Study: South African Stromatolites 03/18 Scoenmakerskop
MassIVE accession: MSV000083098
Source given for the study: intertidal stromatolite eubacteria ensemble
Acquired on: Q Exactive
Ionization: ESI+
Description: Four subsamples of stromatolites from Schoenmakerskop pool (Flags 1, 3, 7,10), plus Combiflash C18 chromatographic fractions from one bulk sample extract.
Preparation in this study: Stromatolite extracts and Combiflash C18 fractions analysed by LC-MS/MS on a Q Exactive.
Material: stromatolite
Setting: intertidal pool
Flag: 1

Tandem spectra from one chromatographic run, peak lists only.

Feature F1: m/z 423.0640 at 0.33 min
80.9481:74 165.0009:29 185.0422:126 203.0526:258 365.1057:999

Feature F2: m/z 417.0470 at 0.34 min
98.9753:161 158.9965:195 170.9966:300 177.0072:117 180.0883:100 182.9962:91 189.0071:286 201.0072:339 219.0177:324 237.0287:164 243.0178:308 261.0284:999 273.0288:86 279.0387:361 291.0390:131 321.0496:303 399.0814:79 417.0463:125

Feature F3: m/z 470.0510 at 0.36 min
158.9966:123 170.9964:267 182.9965:87 189.0075:160 201.0074:247 219.0178:186 237.0286:82 243.0179:376 261.0284:999 273.0292:80 279.0390:387 291.0385:142 321.0490:352 351.0601:81 381.0684:139 399.0814:220 417.0475:968 435.0592:118

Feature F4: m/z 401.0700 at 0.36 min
143.0189:166 155.0189:125 161.0298:77 167.0191:68 173.0295:64 185.0297:205 197.0292:66 203.0410:40 227.0401:105 239.0178:88 245.0508:999 257.0271:47 257.0511:52 263.0611:133 275.0614:59 305.0717:66 383.1040:45 401.0694:88

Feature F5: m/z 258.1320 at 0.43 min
104.1071:148 155.0680:312 171.0629:999 216.9505:33 234.9613:53 258.1316:619

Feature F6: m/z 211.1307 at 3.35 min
80.9480:40 84.8667:13 87.9555:14 105.0336:124 111.9869:14 149.0599:203 195.8441:16 211.1307:999

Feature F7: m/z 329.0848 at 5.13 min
154.9324:53 156.9481:31 172.9429:109 185.0851:355 190.9532:80 201.0803:27 203.0954:352 247.0307:30 265.0418:469 283.0525:999 288.0547:36 301.0621:21 306.0689:46

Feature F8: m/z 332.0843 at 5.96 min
92.0532:25 105.0335:58 149.0599:999 209.0855:51 211.1011:300 227.0953:75 229.1113:117 291.0575:549 309.0683:244 314.0720:34

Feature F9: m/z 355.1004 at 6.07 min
193.0900:50 209.0849:63 211.1006:612 227.0956:95 229.1116:163 273.0467:66 291.0575:999 309.0680:370 314.0734:70

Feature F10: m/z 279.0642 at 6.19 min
80.9481:159 142.9386:731 149.0233:46 279.0642:999

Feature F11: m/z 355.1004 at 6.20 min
156.9478:21 172.9427:24 190.9528:27 193.0894:41 209.0852:72 211.1007:634 227.0966:25 229.1112:149 273.0467:93 291.0575:999 309.0680:339 314.0739:81

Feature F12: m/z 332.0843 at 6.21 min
104.9730:26 105.0334:73 149.0599:999 193.0898:32 211.1003:314 229.1109:71 273.0471:29 291.0580:392 309.0695:172

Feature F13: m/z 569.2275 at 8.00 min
98.9754:170 112.9909:126 131.0017:214 149.0122:178 158.9968:454 173.0120:107 177.0073:303 191.0226:110 199.0280:264 217.0394:101 219.0183:96 275.0441:310 287.1321:999 293.0547:682 305.1425:402 311.0649:148 347.1537:163 523.2218:897

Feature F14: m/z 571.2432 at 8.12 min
98.9754:197 112.9911:185 116.9861:110 131.0015:231 149.0125:166 158.9967:643 173.0129:122 177.0072:399 185.0125:100 191.0230:103 199.0277:224 219.0176:107 275.0435:316 289.1478:999 293.0547:701 307.1584:526 349.1696:171 525.2369:664

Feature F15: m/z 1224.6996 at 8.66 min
256.1649:31 266.8102:30 275.1399:333 324.9171:29 332.1969:99 360.1920:999 445.2445:686 457.2162:35 464.5280:32 544.3149:242 601.3354:81 714.4282:44 799.4747:194 884.5214:50 950.4651:36

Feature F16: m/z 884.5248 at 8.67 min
91.9041:55 107.1077:32 136.9483:36 231.8391:33 275.1389:467 303.1137:38 332.1970:127 360.1923:999 445.2451:762 448.7935:40 483.8191:41 514.5730:40 544.3120:211 601.3312:106 651.4432:38 714.4122:51 799.4691:63

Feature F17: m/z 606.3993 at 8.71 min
215.7554:31 277.7918:36 463.1152:50 485.3271:195 501.3194:674 503.3347:195 519.2557:65 519.3305:999 529.3143:742 547.3250:103 606.3983:599

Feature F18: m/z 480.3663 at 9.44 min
377.3028:288 393.2978:999 480.3662:359

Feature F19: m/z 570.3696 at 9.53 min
89.0598:39 133.0860:35 227.2007:525 467.3122:166 483.3083:999 511.3028:67 570.3771:368

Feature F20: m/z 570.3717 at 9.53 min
89.0597:32 227.2008:346 467.3137:172 483.3083:999 511.3031:80 570.3767:354

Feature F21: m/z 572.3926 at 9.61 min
469.3291:201 485.3242:999 572.3926:429

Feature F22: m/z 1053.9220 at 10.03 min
537.4489:925 538.4526:129 539.4642:999

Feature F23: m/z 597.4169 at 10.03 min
80.9481:221 107.0856:28 109.1011:49 117.8855:23 121.1009:37 133.0618:25 149.0952:28 157.1011:29 159.1168:28 255.2020:30 255.8541:26 282.1499:25 503.9642:29 537.4502:290 539.4640:999 539.5469:51 546.8047:27 553.2781:74

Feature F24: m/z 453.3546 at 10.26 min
81.0702:94 85.1013:48 91.9043:117 95.0857:76 109.1013:56 149.0235:102 238.0987:57 239.1496:60 391.9232:55 410.9304:65 453.3521:999

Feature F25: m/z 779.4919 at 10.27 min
79.0545:79 81.0702:76 91.9036:75 93.0700:65 95.0854:78 105.0699:74 121.1016:53 133.1010:68 145.1007:74 169.1019:98 211.1479:58 229.1589:130 335.2563:133 336.2613:87 495.2917:109 525.2644:74 669.7639:59 779.4905:999

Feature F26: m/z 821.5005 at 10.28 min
123.1165:26 313.2764:35 347.1836:122 486.9713:29 497.3107:184 565.2620:42 671.4141:24 821.5025:999

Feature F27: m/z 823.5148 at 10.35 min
95.0849:33 150.1935:34 297.7405:31 313.2722:54 337.7294:36 349.1983:117 371.0291:31 391.8573:34 497.3126:145 504.0388:35 567.2775:40 630.4804:39 823.5148:999

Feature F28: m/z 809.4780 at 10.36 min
79.9164:54 91.9045:120 200.0224:54 201.0731:98 386.2372:62 491.2618:236 559.2889:87 580.1384:65 768.2809:65 809.4784:999

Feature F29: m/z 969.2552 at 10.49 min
430.1191:30 458.1149:999 459.1213:51 461.1019:249 475.1176:116 476.1256:936 493.1272:59

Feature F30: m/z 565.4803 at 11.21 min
91.9049:38 119.0859:32 133.0653:37 170.1067:28 205.1601:27 219.8287:26 281.2960:84 282.2792:301 297.2048:115 299.3061:95 309.3270:110 310.3112:314 324.2894:28 327.3376:52 339.7071:31 440.7618:26 565.4811:999

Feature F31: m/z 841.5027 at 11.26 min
81.9110:28 181.1160:32 207.1040:32 497.3088:210 515.5572:38 517.2770:119 773.5176:999 793.7266:34

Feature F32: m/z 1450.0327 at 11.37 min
85.0287:21 91.9045:31 127.0393:29 243.0844:29 285.2440:24 311.2575:34 469.2773:143 495.2926:312 723.5023:876 749.5179:999

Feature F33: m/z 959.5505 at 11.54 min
91.9061:34 502.2025:60 517.2225:50 523.2377:85 527.2072:55 530.1938:54 544.2118:31 545.2164:999 563.2281:131 567.2222:86 577.2396:44 589.2104:49 599.2481:139 605.2383:186 649.1187:37 649.2271:679 681.2532:384 959.5504:545

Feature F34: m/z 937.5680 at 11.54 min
297.1599:47 298.1681:28 529.2471:174 544.2324:50 557.2390:130 585.2355:130 589.2654:62 599.2487:21 602.2424:28 617.2614:999 659.2687:24 895.5593:162 937.5748:37

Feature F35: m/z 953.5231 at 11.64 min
455.1700:123 483.1652:142 487.1978:44 515.1905:55 537.1757:63 538.1840:48 539.1921:74 555.1925:92 560.2260:132 587.2144:124 588.2222:999 615.2097:240 619.2393:73 629.2236:46 643.2038:180 647.2347:90 674.2244:73 675.2285:277

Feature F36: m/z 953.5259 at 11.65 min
91.9050:46 455.1726:122 483.1682:121 487.1982:49 515.1931:74 537.1768:38 539.1941:63 555.1878:90 556.1923:79 560.2249:98 587.2131:151 588.2224:999 615.2097:227 629.2240:49 643.2061:160 647.2391:74 674.2226:40 675.2307:277

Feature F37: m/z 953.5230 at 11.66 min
455.1723:128 483.1647:208 487.1960:79 515.1895:86 537.1776:57 539.1904:57 555.1895:125 556.1947:92 560.2291:164 587.2183:163 588.2222:999 615.2082:281 619.2340:60 629.2200:72 643.2062:183 647.2371:82 674.2145:75 675.2314:324

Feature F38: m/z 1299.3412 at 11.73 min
91.0576:999 93.0545:113 167.0557:349 225.0430:190 285.0102:350 286.0108:180 287.0084:199 299.0616:493 300.0628:239 301.0613:235 355.0714:427 356.0715:219 357.0667:384 358.0696:116 359.0271:312 360.0307:244 361.0276:330 362.0269:226

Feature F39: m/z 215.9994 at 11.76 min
87.9771:999 121.1016:44 123.0804:46 173.9888:739 175.0587:35

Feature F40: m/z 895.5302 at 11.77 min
483.1660:27 484.1707:25 512.1829:20 513.2258:23 529.2076:35 541.2217:999 557.2039:268 616.2191:65 617.2277:200 895.5346:68

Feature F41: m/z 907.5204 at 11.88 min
91.9047:39 441.1929:23 467.1717:35 469.1866:32 495.1670:155 496.1701:208 541.2110:127 553.2181:79 569.2037:999 570.1999:32 596.1934:31 597.1999:203 628.2160:308 629.2203:620

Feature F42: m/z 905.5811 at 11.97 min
75.0976:58 91.9040:106 127.8423:54 476.8679:60 494.2371:66 535.2368:81 539.2434:108 567.2603:886 595.2523:140 609.2701:102 616.3831:73 626.2730:515 627.2828:999 738.5266:78 905.5757:749

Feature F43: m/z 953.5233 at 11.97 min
455.1734:47 527.1508:101 528.1638:41 529.2077:33 537.1743:53 539.1939:270 540.1962:147 555.1846:36 557.2041:160 560.2271:43 570.1714:77 587.2145:41 588.2195:170 601.1891:30 615.2092:522 616.2119:497 643.2039:999 675.2296:193

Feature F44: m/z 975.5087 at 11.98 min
91.9058:80 539.1917:134 561.1741:147 593.2012:701 621.1918:60 637.1920:559 665.1863:999 696.2016:92 697.2153:102 915.4910:76

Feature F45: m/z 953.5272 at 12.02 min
91.9039:66 108.9315:50 160.8994:49 527.1599:87 539.1912:199 540.1913:67 557.2001:87 588.2211:146 615.2070:410 616.2144:273 643.2036:999 675.2290:155 885.4718:105

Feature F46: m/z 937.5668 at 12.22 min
253.1335:206 400.1638:110 404.1969:827 432.1920:148 460.1889:81 492.2135:912 505.2295:68 523.2337:327 525.2125:71 583.2218:85 599.2548:360 609.2332:85 627.2463:999 659.2708:709 937.5768:174

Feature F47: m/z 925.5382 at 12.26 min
114.0742:49 138.1554:44 221.1642:50 231.0014:44 404.0376:50 417.0153:57 537.2259:158 539.2379:64 542.2283:86 553.2238:61 556.2111:192 571.2305:999 581.2139:79 647.2460:146 925.5320:300

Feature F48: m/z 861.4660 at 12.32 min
91.9044:37 146.8148:39 196.0100:37 198.9651:59 270.9858:95 329.0285:181 506.2311:79 537.2498:120 583.1692:63 583.2542:545 605.2347:178 861.4758:999

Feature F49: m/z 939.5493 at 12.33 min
469.1874:195 501.2165:182 513.1797:45 523.2004:51 524.2051:101 525.2171:47 541.2065:130 542.2103:116 557.2546:34 573.2440:214 574.2427:999 601.2318:117 629.2336:171 633.2604:69 660.2428:100 661.2526:209 852.5370:48 939.5590:132

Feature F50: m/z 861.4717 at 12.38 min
113.1076:37 146.1121:31 270.9865:140 323.1951:58 329.0294:220 433.9311:38 435.5065:32 513.0673:37 535.1925:41 583.2521:448 605.2346:169 861.4766:999

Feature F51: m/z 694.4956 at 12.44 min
141.8138:35 276.1821:31 327.0782:92 383.1409:242 438.3828:33 439.2044:504 442.8142:36 495.2659:999 551.3287:570 607.3923:601 663.4534:531

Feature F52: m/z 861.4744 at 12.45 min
80.9707:28 133.1011:26 270.9870:127 273.7252:26 288.9956:29 323.1948:56 329.0286:180 351.0098:32 583.2534:382 605.2415:159 861.4767:999

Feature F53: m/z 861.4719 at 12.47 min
78.8826:23 213.0627:29 270.9857:123 288.9975:38 301.2086:42 323.1951:76 329.0285:212 346.3171:31 412.4954:35 583.2524:483 605.2370:238 676.4930:29 861.4756:999

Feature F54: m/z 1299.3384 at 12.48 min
91.0575:999 167.0556:267 225.0442:194 285.0098:387 286.0107:136 287.0079:207 299.0620:531 300.0623:321 301.0598:286 355.0705:355 356.0711:314 357.0678:390 358.0684:220 359.0294:264 360.0299:220 361.0268:367 362.0278:106 431.0883:116

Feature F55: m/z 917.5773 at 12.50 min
451.2515:76 463.2168:76 465.8857:61 475.2124:75 519.2382:177 521.2534:105 536.2420:156 537.2518:112 546.2412:64 551.2653:634 565.2460:131 608.2663:95 638.2707:101 639.2826:999 667.0266:65 743.9193:65 749.1758:60 917.5741:547

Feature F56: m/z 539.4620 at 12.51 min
82.0655:7 252.2690:16 253.2722:11 264.2689:135 265.2722:148 282.2794:14 283.2828:18 521.5101:13 539.4648:999

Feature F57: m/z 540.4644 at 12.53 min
91.9027:11 132.8291:10 208.0886:13 242.2494:11 252.2681:18 253.2716:18 264.2691:164 265.2724:277 266.2755:150 283.2830:27 283.8740:11 309.0461:11 394.4442:14 522.5156:50 540.4684:999

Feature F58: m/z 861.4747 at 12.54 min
91.9068:31 142.0413:29 250.1765:32 270.9861:119 323.1984:64 329.0281:207 388.4611:37 397.7719:30 583.2531:396 605.2388:238 861.4762:999

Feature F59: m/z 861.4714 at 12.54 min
86.9318:21 106.0316:23 270.9866:85 288.9969:38 329.0290:189 583.2525:284 605.2383:152 861.4767:999

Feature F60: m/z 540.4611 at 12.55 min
81.0704:10 82.0653:24 117.0286:9 190.1779:10 252.2698:13 253.2718:30 264.2692:206 265.2723:364 266.2754:185 283.2832:36 284.2863:24 286.7471:11 522.5168:46 540.4685:999

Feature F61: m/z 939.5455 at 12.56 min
469.1880:78 513.1751:137 514.1779:116 525.2139:260 526.2161:277 527.1906:37 528.1983:52 543.2256:104 555.1867:142 556.1914:189 574.2432:114 587.2109:35 601.2303:618 602.2334:999 629.2275:480 661.2510:66 880.5358:63 939.5513:59

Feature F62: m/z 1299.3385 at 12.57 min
91.0575:999 167.0556:320 225.0430:179 285.0091:383 286.0104:194 287.0077:215 299.0617:428 300.0621:277 301.0603:214 355.0710:478 356.0715:286 357.0684:426 358.0692:201 359.0276:440 360.0288:276 361.0249:311 362.0262:156 431.0869:123

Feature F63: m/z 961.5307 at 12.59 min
519.1677:58 525.2136:137 534.1885:55 547.1960:372 578.1826:31 579.2234:992 591.1881:37 607.2144:32 623.2126:999 651.2075:758 682.2258:470 953.2124:22

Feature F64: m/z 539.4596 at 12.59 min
82.0655:16 91.9024:9 150.0049:6 252.2695:16 253.2721:16 264.2689:144 265.2723:135 282.2800:10 283.2826:17 521.5123:17 539.4649:999

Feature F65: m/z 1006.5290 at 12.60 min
91.9023:29 469.1879:37 513.1750:106 525.2147:277 527.1956:36 555.1874:192 586.2103:38 601.2298:999 628.2167:107 660.2435:86 879.5310:89 938.5361:27

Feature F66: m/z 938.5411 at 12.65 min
469.1878:44 513.1776:126 525.2139:272 527.1930:31 555.1878:141 586.2066:39 601.2302:999 628.2164:46 660.2436:78 879.5278:41

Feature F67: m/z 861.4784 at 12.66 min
82.1015:43 82.8757:36 131.1748:42 137.8766:43 270.9868:163 323.1962:47 327.0148:49 329.0284:185 497.6823:49 540.9216:62 583.2539:296 605.2374:186 861.4774:999

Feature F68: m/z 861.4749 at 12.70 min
197.0117:42 262.9460:39 270.9865:137 329.0272:191 364.0907:37 369.7579:44 537.4585:44 583.2535:408 605.2358:167 711.0435:42 861.4768:999

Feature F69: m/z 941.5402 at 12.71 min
499.2089:37 527.2059:999 549.2194:30 559.2322:204 581.2399:340 603.2254:94 604.2328:40 631.2159:119 663.2438:80 859.5398:91 881.5189:168 941.5379:177

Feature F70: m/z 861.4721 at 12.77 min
105.0793:34 111.1498:35 251.9873:40 270.9865:122 302.2120:46 304.3484:43 323.1966:55 329.0278:126 361.7502:38 462.8788:40 583.2538:334 605.2390:190 758.5364:41 861.4763:999

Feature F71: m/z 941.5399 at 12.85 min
459.2171:24 483.2155:21 484.1971:24 499.2124:53 507.2058:26 527.2056:999 530.1948:51 553.2405:20 559.2318:329 571.1964:32 581.2401:428 587.2271:25 603.2260:39 663.2424:122 859.5383:101 881.5182:239 941.5396:687

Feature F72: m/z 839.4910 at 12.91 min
134.0223:35 198.1703:37 375.2512:115 509.0148:37 552.7365:43 613.4810:999 839.4795:111

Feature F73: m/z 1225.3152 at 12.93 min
91.0576:999 167.0552:344 285.0099:470 286.0101:191 287.0075:229 299.0612:481 300.0628:211 301.0609:330 355.0707:475 356.0714:374 357.0682:496 358.0685:237 359.0283:434 360.0299:289 361.0258:334 362.0276:159 429.0908:122 431.0886:141

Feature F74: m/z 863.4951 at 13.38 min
88.8924:41 91.9056:65 178.1164:32 270.9866:171 301.2108:55 318.2852:48 325.2114:48 329.0272:161 460.9653:37 492.3652:43 531.2373:160 580.5754:41 583.2520:440 590.2509:46 591.2630:111 607.2498:175 700.9353:38 863.4943:999
